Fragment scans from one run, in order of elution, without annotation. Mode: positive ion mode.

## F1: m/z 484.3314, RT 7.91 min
89.0605 4; 95.0864 6; 109.1003 4; 123.1179 4; 133.0854 8; 177.1145 5; 267.2695 6; 311.2950 100; 312.2968 20; 321.2280 3; 481.2679 3; 484.3320 6

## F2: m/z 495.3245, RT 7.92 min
89.0598 15; 133.0857 13; 177.1118 7; 221.1389 3; 311.2943 57; 312.2995 13; 313.3027 2; 492.3061 4; 492.8148 3; 493.3222 2; 495.3224 100

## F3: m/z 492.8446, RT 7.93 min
89.0593 10; 124.0812 5; 133.0869 25; 177.1120 5; 210.1180 4; 227.1991 3; 267.2730 5; 297.2771 5; 311.2953 100; 312.2965 21; 459.2805 3; 478.9908 3; 491.3410 3; 492.8482 5

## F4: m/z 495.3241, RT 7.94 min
89.0606 6; 133.0865 9; 177.1113 11; 178.1149 2; 311.2951 49; 312.2985 11; 492.3156 6; 492.8168 4; 495.3242 100

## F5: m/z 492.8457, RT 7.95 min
81.0674 4; 89.0590 10; 131.0678 4; 133.0851 19; 135.1037 3; 155.0997 4; 177.1127 15; 311.2958 100; 312.2991 27; 313.2989 3; 467.9714 3

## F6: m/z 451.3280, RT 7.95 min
89.0601 22; 131.0719 5; 133.0853 21; 171.1366 10; 177.1126 12; 219.1276 4; 221.1357 5; 227.2013 7; 311.2944 100; 312.2999 17; 313.2956 4; 448.2920 9; 448.7890 20; 449.2859 6

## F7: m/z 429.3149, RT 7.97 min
89.0599 26; 133.0838 38; 171.1362 14; 174.0721 7; 177.1142 12; 221.1356 9; 227.2022 9; 311.2943 100; 312.2966 15; 426.2715 10; 426.7762 32; 427.2729 22; 427.3073 9; 429.3159 13

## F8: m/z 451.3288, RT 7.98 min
81.0693 7; 89.0607 46; 133.0825 23; 175.1013 7; 177.1147 25; 196.0880 9; 207.0515 7; 218.1042 8; 240.1144 9; 311.2936 100; 312.3031 23; 321.1179 7; 448.2881 17; 448.7867 47

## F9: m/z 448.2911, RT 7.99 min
89.0611 10; 133.0836 11; 161.0639 6; 171.1344 5; 173.1081 5; 174.0731 8; 177.1123 8; 199.1239 5; 233.0715 4; 240.1026 5; 311.2966 42; 312.3012 10; 316.2150 6; 448.2862 100

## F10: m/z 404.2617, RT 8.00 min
147.0524 6; 152.0595 14; 163.0274 7; 174.0772 13; 196.0863 5; 207.0555 9; 218.0984 13; 233.0678 6; 311.2975 20; 312.2928 7; 312.3183 6; 320.1381 6; 371.2346 5; 404.2607 100

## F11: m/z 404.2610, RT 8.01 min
81.0687 3; 124.9168 2; 139.0447 2; 161.0649 2; 174.0714 3; 181.0436 3; 196.0867 4; 198.0768 2; 207.0530 4; 233.0678 4; 251.0849 3; 277.0911 2; 311.2911 5; 404.2614 100

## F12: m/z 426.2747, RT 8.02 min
89.0604 12; 133.0879 27; 152.0604 12; 161.0667 12; 174.0731 17; 196.0856 8; 219.1071 10; 225.0634 7; 251.0814 7; 311.2904 16; 321.1197 8; 353.2100 8; 424.4779 10; 426.2748 100

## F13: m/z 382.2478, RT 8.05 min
145.0150 5; 152.0601 8; 161.0604 11; 174.0763 6; 175.0271 6; 178.8852 4; 196.0862 15; 205.0862 7; 227.1077 4; 228.1115 5; 233.0679 9; 277.0930 6; 311.2907 19; 382.2486 100

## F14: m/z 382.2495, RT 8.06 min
139.0516 11; 161.0661 16; 163.1593 9; 174.0726 12; 196.0837 12; 207.0539 10; 218.1002 12; 225.0626 12; 249.1199 9; 251.0785 13; 255.8796 8; 311.2955 18; 321.1323 11; 382.2450 100

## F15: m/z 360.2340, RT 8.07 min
139.0515 5; 148.0572 2; 152.0583 6; 166.0739 3; 174.0734 2; 189.0450 3; 227.1042 6; 259.0871 4; 277.0964 5; 311.2997 4; 321.1418 2; 358.3188 2; 358.3632 6; 360.2364 100

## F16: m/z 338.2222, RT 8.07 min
87.0455 8; 119.0000 7; 163.0310 8; 175.0822 8; 205.0945 22; 207.0534 7; 233.0726 18; 251.0770 11; 277.0899 20; 310.8983 9; 311.2955 38; 321.1260 16; 336.3293 6; 338.2230 100

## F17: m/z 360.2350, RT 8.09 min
95.0876 4; 161.0586 5; 174.0676 5; 196.0762 5; 209.0429 5; 227.1019 9; 227.1978 4; 233.0672 5; 251.0778 7; 311.2970 13; 312.3036 9; 321.1316 14; 358.3799 9; 360.2336 100

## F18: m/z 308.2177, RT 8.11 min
95.0837 41; 131.0622 62; 147.0519 100; 181.1832 39; 191.1519 56; 203.8959 45; 210.9213 33; 305.1516 36; 306.1470 31; 308.2207 94

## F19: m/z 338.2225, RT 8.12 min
100.9942 10; 113.1308 9; 139.0559 12; 153.0637 11; 174.0701 9; 205.0885 10; 251.0870 13; 252.0780 9; 277.0936 8; 311.2849 9; 311.9064 9; 316.2091 9; 336.3309 8; 338.2190 100

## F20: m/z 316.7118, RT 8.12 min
95.0849 23; 139.0518 33; 145.0240 20; 161.0674 77; 174.0688 69; 196.9327 30; 207.0162 24; 207.0510 49; 226.0469 29; 233.0699 40; 275.0829 22; 277.0916 25; 311.2889 100; 312.2936 48

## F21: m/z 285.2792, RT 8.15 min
83.0836 8; 85.0993 16; 97.0631 8; 101.0966 7; 103.0749 15; 131.1068 17; 147.0963 7; 149.1342 8; 153.1278 9; 163.1262 9; 173.1471 8; 233.2251 10; 269.1955 7; 285.2805 100

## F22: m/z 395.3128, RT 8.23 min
93.0678 3; 115.1113 4; 135.1143 4; 236.9509 4; 239.1033 2; 243.1214 2; 343.3272 3; 347.2723 4; 353.8431 4; 369.2339 3; 393.1418 3; 393.2076 7; 393.3194 4; 395.3116 100

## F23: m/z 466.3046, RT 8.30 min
126.0189 23; 135.0817 30; 181.0461 20; 199.1277 21; 205.1624 22; 227.1998 19; 240.1599 19; 255.2329 25; 264.1248 20; 371.1817 25; 463.3100 25; 464.2801 43; 464.3331 40; 466.3072 100

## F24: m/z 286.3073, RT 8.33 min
97.1034 7; 111.1163 8; 130.0492 8; 143.0899 11; 191.0737 6; 227.0508 6; 227.2043 7; 240.1465 8; 245.8880 6; 258.1216 9; 264.2662 7; 276.2414 7; 284.2984 8; 286.3082 100

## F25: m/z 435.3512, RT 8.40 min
80.9747 9; 83.0876 5; 98.9843 100; 116.9985 12; 133.0998 6; 164.9880 6; 192.1127 6; 197.0081 7; 221.1975 6; 233.1507 6; 247.0128 6; 267.0967 5; 378.3030 6; 433.2957 16

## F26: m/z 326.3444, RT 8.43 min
89.0600 4; 123.0768 4; 210.1903 3; 247.1582 3; 284.2937 20; 285.2681 3; 285.2923 3; 286.3068 4; 289.2833 4; 309.2468 3; 310.3059 3; 319.8778 3; 324.3319 7; 326.3409 100

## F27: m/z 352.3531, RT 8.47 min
100.0743 87; 156.1430 100; 169.0992 77; 209.1303 57; 249.2517 97; 305.2572 57; 311.2943 77; 350.3403 63

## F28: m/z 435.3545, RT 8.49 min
98.9840 100; 100.0811 5; 117.0016 4; 185.9919 4; 194.9930 9; 197.0076 6; 198.9954 9; 205.1302 7; 267.1683 7; 284.0110 5; 300.9616 5; 334.8779 5; 433.2970 16; 433.3478 6

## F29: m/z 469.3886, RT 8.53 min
126.0227 1; 171.1340 1; 202.0290 1; 211.1141 2; 228.2062 1; 241.1470 1; 421.1685 1; 451.3745 2; 466.4988 3; 466.5360 7; 467.2123 2; 467.3337 37; 467.5463 5; 469.3856 100

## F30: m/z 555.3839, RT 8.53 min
89.0592 3; 117.0903 3; 123.1179 2; 135.1179 1; 161.1201 2; 175.1314 2; 182.1091 1; 227.1998 2; 251.1782 2; 535.4650 2; 552.4188 2; 553.4161 3; 553.4928 2; 555.3868 100

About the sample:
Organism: Homo sapiens
Acquired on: maXis impact HD
This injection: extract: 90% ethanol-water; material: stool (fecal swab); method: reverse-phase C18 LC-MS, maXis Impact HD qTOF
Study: American Gut Phase 1 - Metabolomics
Repository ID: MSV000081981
